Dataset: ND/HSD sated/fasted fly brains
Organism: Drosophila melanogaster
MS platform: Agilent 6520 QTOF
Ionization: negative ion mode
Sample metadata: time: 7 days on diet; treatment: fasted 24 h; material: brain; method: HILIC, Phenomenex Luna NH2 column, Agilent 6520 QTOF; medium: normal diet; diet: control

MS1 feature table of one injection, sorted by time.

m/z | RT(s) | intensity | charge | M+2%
276.881 | 1365 | 8.4e2 | - | -
350.854 | 1365 | 8.3e2 | - | -
501.835 | 1365 | 8.2e2 | - | -
329.028 | 1365 | 7.9e2 | - | -
152.934 | 1365 | 6.8e2 | - | -
700.795 | 1365 | 6.7e2 | - | -
343.996 | 1366 | 2.1e3 | 1 | -
503.999 | 1366 | 1.3e3 | - | -
416.874 | 1366 | 1.3e3 | - | -
353.858 | 1366 | 1.1e3 | - | -
339.895 | 1366 | 1.0e3 | - | -
553.817 | 1366 | 9.8e2 | - | -
372.968 | 1366 | 8.4e2 | - | -
276.932 | 1366 | 7.1e2 | - | -
431.836 | 1366 | 7.0e2 | - | -
116.026 | 1366 | 6.9e2 | - | -
270.881 | 1367 | 2.4e3 | - | -
192.903 | 1367 | 2.1e3 | - | -
157.123 | 1367 | 1.4e3 | - | -
374.854 | 1367 | 1.2e3 | - | -
254.956 | 1367 | 1.0e3 | - | -
306.076 | 1367 | 1.0e3 | - | -
171.137 | 1367 | 7.4e2 | - | -
132.936 | 1368 | 2.5e3 | - | -
214.914 | 1368 | 2.0e3 | - | -
380.904 | 1368 | 1.7e3 | 1 | 26
458.829 | 1368 | 1.5e3 | - | -
155.061 | 1368 | 1.1e3 | - | -
657.790 | 1368 | 1.1e3 | - | -
301.011 | 1368 | 8.4e2 | - | -
152.931 | 1368 | 8.4e2 | - | -
253.016 | 1368 | 8.2e2 | - | -
560.804 | 1368 | 7.4e2 | - | -
637.785 | 1368 | 7.1e2 | - | -
318.888 | 1369 | 1.7e3 | - | -
533.811 | 1369 | 1.4e3 | - | -
150.938 | 1369 | 1.2e3 | - | -
114.926 | 1369 | 1.2e3 | - | -
392.862 | 1369 | 7.4e2 | - | -
143.107 | 1369 | 7.2e2 | - | -
